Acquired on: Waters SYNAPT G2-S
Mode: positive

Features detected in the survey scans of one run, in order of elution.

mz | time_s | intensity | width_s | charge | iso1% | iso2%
192.139 | 675 | 3.4e2 | 140 | - | - | -
259.152 | 675 | 3.3e2 | 20 | - | - | -
400.217 | 675 | 3.2e2 | 100 | - | - | -
167.090 | 675 | 2.3e2 | 36 | - | - | -
826.710 | 675 | 2.3e2 | 40 | - | - | -
233.078 | 678 | 1.0e3 | 253 | - | - | -
215.089 | 678 | 8.7e2 | 203 | - | - | -
718.834 | 678 | 6.9e2 | 68 | - | - | -
318.124 | 678 | 5.2e2 | 119 | - | - | -
180.082 | 678 | 3.4e2 | 20 | - | - | -
259.094 | 678 | 2.9e2 | 71 | - | - | -
207.096 | 678 | 2.6e2 | 36 | - | - | -
367.152 | 683 | 8.9e2 | 20 | - | - | -
611.927 | 683 | 6.5e2 | 20 | - | - | -
383.128 | 683 | 4.6e2 | 25 | - | - | -
252.877 | 683 | 4.2e2 | 76 | - | - | -
161.108 | 683 | 3.9e2 | 53 | - | - | -
377.213 | 683 | 3.4e2 | 41 | - | - | -
817.659 | 683 | 3.1e2 | 61 | - | - | -
299.110 | 683 | 2.9e2 | 20 | - | - | -
803.650 | 683 | 2.6e2 | 53 | - | - | -
646.766 | 683 | 2.6e2 | 56 | - | - | -
166.121 | 683 | 2.1e2 | 64 | - | - | -
273.094 | 686 | 1.7e3 | 248 | - | - | -
289.123 | 686 | 4.4e2 | 31 | - | - | -
167.081 | 686 | 4.4e2 | 59 | - | - | -
179.119 | 686 | 4.2e2 | 160 | - | - | -
279.194 | 686 | 4.0e2 | 153 | - | - | -
685.203 | 686 | 3.6e2 | 56 | - | - | -
750.781 | 686 | 3.4e2 | 49 | - | - | -
829.726 | 686 | 3.1e2 | 43 | - | - | -
251.125 | 686 | 2.9e2 | 48 | - | - | -
130.159 | 686 | 2.0e2 | 15 | - | - | -
245.139 | 690 | 4.6e2 | 51 | - | - | -
792.768 | 690 | 2.8e2 | 84 | - | - | -
437.206 | 690 | 2.7e2 | 43 | - | - | -
380.899 | 690 | 2.7e2 | 20 | - | - | -
120.082 | 690 | 2.6e2 | 64 | - | - | -
261.131 | 695 | 1.3e3 | 253 | - | - | -
136.022 | 695 | 6.7e2 | 117 | - | - | -
149.108 | 695 | 4.7e2 | 233 | - | - | -
347.130 | 695 | 4.2e2 | 76 | - | - | -
178.097 | 695 | 3.4e2 | 64 | - | - | -
359.203 | 695 | 3.2e2 | 40 | - | - | -
231.085 | 695 | 2.9e2 | 43 | - | - | -
362.150 | 695 | 2.6e2 | 69 | - | - | -
153.139 | 695 | 2.0e2 | 21 | - | - | -
191.028 | 695 | 1.9e2 | 69 | - | - | -
677.439 | 698 | 1.4e3 | 20 | - | - | -
187.095 | 698 | 8.9e2 | 172 | - | - | -
193.132 | 698 | 5.2e2 | 63 | - | - | -
244.926 | 698 | 3.8e2 | 64 | - | - | -
184.112 | 698 | 3.2e2 | 125 | - | - | -
154.098 | 698 | 3.0e2 | 156 | - | - | -
166.135 | 698 | 2.6e2 | 23 | - | - | -
243.929 | 698 | 2.3e2 | 31 | - | - | -
299.184 | 698 | 2.2e2 | 20 | - | - | -
292.074 | 698 | 2.1e2 | 56 | - | - | -
358.151 | 703 | 6.9e2 | 33 | - | - | -
285.204 | 703 | 5.8e2 | 140 | - | - | -
133.077 | 703 | 4.0e2 | 137 | - | - | -
572.837 | 703 | 3.3e2 | 76 | - | - | -
447.891 | 703 | 2.4e2 | 44 | - | - | -
177.139 | 703 | 2.2e2 | 36 | - | - | -
257.136 | 706 | 1.5e3 | 253 | - | - | -
138.103 | 706 | 1.3e3 | 228 | - | - | -
149.083 | 706 | 6.4e2 | 84 | - | - | -
289.068 | 706 | 4.1e2 | 148 | - | - | -
478.837 | 706 | 3.9e2 | 107 | - | - | -
264.846 | 706 | 3.5e2 | 53 | - | - | -
174.103 | 706 | 3.4e2 | 124 | - | - | -
174.091 | 706 | 2.8e2 | 20 | - | - | -
445.169 | 706 | 2.6e2 | 100 | - | - | -
373.120 | 711 | 1.4e3 | 36 | 1 | 17 | 16
271.188 | 711 | 1.1e3 | 248 | - | - | -
164.118 | 711 | 7.1e2 | 200 | - | - | -
377.121 | 711 | 5.3e2 | 68 | - | - | -
425.135 | 711 | 5.0e2 | 36 | - | - | -
333.153 | 711 | 4.9e2 | 40 | - | - | -
429.317 | 711 | 3.7e2 | 92 | - | - | -
719.539 | 711 | 3.1e2 | 43 | - | - | -
208.110 | 711 | 2.4e2 | 43 | - | - | -
206.190 | 711 | 2.0e2 | 41 | - | - | -
789.598 | 711 | 2.0e2 | 25 | - | - | -
174.128 | 714 | 1.2e3 | 177 | - | - | -
469.329 | 714 | 5.8e2 | 28 | - | - | -
175.097 | 714 | 5.8e2 | 23 | - | - | -
108.082 | 714 | 5.8e2 | 132 | - | - | -
389.095 | 714 | 4.8e2 | 68 | - | - | -
167.118 | 714 | 4.6e2 | 51 | - | - | -
257.100 | 714 | 4.2e2 | 28 | - | - | -
286.951 | 714 | 4.1e2 | 40 | - | - | -
220.110 | 714 | 4.0e2 | 28 | - | - | -
325.142 | 714 | 3.3e2 | 20 | - | - | -
307.189 | 714 | 2.8e2 | 112 | - | - | -
111.092 | 718 | 1.0e3 | 176 | - | - | -
289.126 | 718 | 7.4e2 | 137 | - | - | -
485.302 | 718 | 6.3e2 | 31 | - | - | -
201.111 | 718 | 5.7e2 | 25 | - | - | -
353.208 | 718 | 4.3e2 | 180 | - | - | -
718.839 | 718 | 3.9e2 | 64 | - | - | -
441.108 | 718 | 3.5e2 | 41 | - | - | -
178.159 | 718 | 3.5e2 | 156 | - | - | -
533.218 | 718 | 3.4e2 | 40 | - | - | -
122.072 | 718 | 3.2e2 | 84 | - | - | -
221.164 | 718 | 3.1e2 | 108 | - | - | -
134.097 | 718 | 2.9e2 | 148 | - | - | -
357.116 | 718 | 2.6e2 | 92 | - | - | -
719.522 | 718 | 2.5e2 | 28 | - | - | -
166.952 | 718 | 2.4e2 | 33 | - | - | -
149.072 | 718 | 2.3e2 | 68 | - | - | -
698.774 | 718 | 2.3e2 | 36 | - | - | -
262.133 | 718 | 2.1e2 | 35 | - | - | -
165.049 | 718 | 2.1e2 | 76 | - | - | -
302.165 | 718 | 2.0e2 | 36 | - | - | -
122.097 | 723 | 1.9e3 | 240 | - | - | -
633.110 | 723 | 1.5e3 | 13 | - | - | -
669.465 | 723 | 1.0e3 | 16 | - | - | -
355.069 | 723 | 8.9e2 | 16 | - | - | -
420.885 | 723 | 7.5e2 | 189 | - | - | -
305.156 | 723 | 4.9e2 | 132 | - | - | -
124.077 | 723 | 3.0e2 | 76 | - | - | -
245.117 | 723 | 2.9e2 | 51 | - | - | -
353.097 | 723 | 2.8e2 | 41 | - | - | -
308.208 | 723 | 2.2e2 | 33 | - | - | -
355.151 | 726 | 6.5e2 | 16 | - | - | -
136.087 | 726 | 5.9e2 | 104 | - | - | -
114.092 | 726 | 4.1e2 | 109 | - | - | -
255.059 | 726 | 3.2e2 | 36 | - | - | -
349.182 | 726 | 2.8e2 | 87 | - | - | -
187.144 | 726 | 2.5e2 | 25 | - | - | -
176.082 | 726 | 2.2e2 | 28 | - | - | -
237.171 | 726 | 2.0e2 | 36 | - | - | -
705.129 | 731 | 1.7e3 | 20 | 1 | 58 | 71
687.203 | 731 | 1.5e3 | 16 | - | - | -
152.119 | 731 | 7.2e2 | 225 | - | - | -
285.131 | 731 | 5.1e2 | 125 | - | - | -
259.153 | 731 | 4.7e2 | 71 | - | - | -
808.740 | 731 | 3.8e2 | 100 | - | - | -
342.865 | 731 | 3.6e2 | 56 | - | - | -
273.131 | 731 | 2.6e2 | 16 | - | - | -
333.335 | 731 | 2.1e2 | 20 | - | - | -
229.105 | 734 | 5.2e2 | 84 | - | - | -
556.861 | 734 | 4.5e2 | 23 | - | - | -
350.264 | 734 | 4.1e2 | 59 | - | - | -
352.102 | 734 | 3.4e2 | 59 | - | - | -
412.850 | 734 | 2.4e2 | 72 | - | - | -
179.064 | 739 | 1.5e3 | 245 | 1 | 16 | -
354.285 | 739 | 8.0e2 | 104 | - | - | -
832.685 | 739 | 3.1e2 | 28 | - | - | -
152.107 | 739 | 2.9e2 | 84 | - | - | -
818.670 | 739 | 2.6e2 | 20 | - | - | -
550.628 | 742 | 6.1e2 | 64 | - | - | -
178.134 | 742 | 5.4e2 | 216 | - | - | -
478.835 | 742 | 4.6e2 | 53 | - | - | -
165.138 | 742 | 3.4e2 | 56 | - | - | -
329.157 | 742 | 2.9e2 | 56 | - | - | -
454.831 | 742 | 2.6e2 | 69 | - | - | -
261.147 | 742 | 2.6e2 | 43 | - | - | -
111.067 | 742 | 2.5e2 | 28 | - | - | -
243.121 | 746 | 1.2e3 | 240 | - | - | -
355.283 | 746 | 8.0e2 | 96 | - | - | -
174.082 | 746 | 7.6e2 | 172 | - | - | -
191.130 | 746 | 4.5e2 | 140 | - | - | -
360.362 | 746 | 4.1e2 | 104 | - | - | -
250.177 | 746 | 3.8e2 | 56 | - | - | -
192.114 | 746 | 3.2e2 | 28 | - | - | -
265.141 | 746 | 3.1e2 | 28 | - | - | -
356.192 | 746 | 3.0e2 | 92 | - | - | -
498.905 | 746 | 2.8e2 | 31 | - | - | -
327.251 | 746 | 2.4e2 | 56 | - | - | -
126.092 | 746 | 2.3e2 | 31 | - | - | -
113.071 | 746 | 1.9e2 | 40 | - | - | -
125.108 | 750 | 1.6e3 | 225 | - | - | -
180.113 | 750 | 5.2e2 | 73 | - | - | -
642.819 | 750 | 3.9e2 | 28 | - | - | -
271.113 | 750 | 3.0e2 | 52 | - | - | -
701.408 | 754 | 2.2e3 | 12 | - | - | -
708.509 | 754 | 8.4e2 | 12 | - | - | -
343.172 | 754 | 5.9e2 | 59 | - | - | -
350.252 | 754 | 4.3e2 | 79 | - | - | -
297.236 | 754 | 3.8e2 | 20 | - | - | -
153.114 | 754 | 3.7e2 | 148 | - | - | -
368.424 | 754 | 3.6e2 | 84 | - | - | -
333.335 | 754 | 3.3e2 | 40 | - | - | -
270.979 | 754 | 3.2e2 | 68 | - | - | -
376.220 | 754 | 2.7e2 | 53 | - | - | -
300.883 | 754 | 2.6e2 | 28 | - | - | -
658.793 | 754 | 2.6e2 | 28 | - | - | -
494.812 | 754 | 2.5e2 | 68 | - | - | -
331.209 | 759 | 8.4e2 | 60 | - | - | -
150.103 | 759 | 7.9e2 | 56 | - | - | -
194.130 | 759 | 3.8e2 | 33 | - | - | -
190.108 | 759 | 3.5e2 | 61 | - | - | -
184.111 | 759 | 3.4e2 | 28 | - | - | -
630.788 | 759 | 2.9e2 | 56 | - | - | -
121.077 | 759 | 2.8e2 | 72 | - | - | -
714.749 | 759 | 2.3e2 | 36 | - | - | -
536.793 | 759 | 2.3e2 | 44 | - | - | -
177.139 | 759 | 1.8e2 | 33 | - | - | -
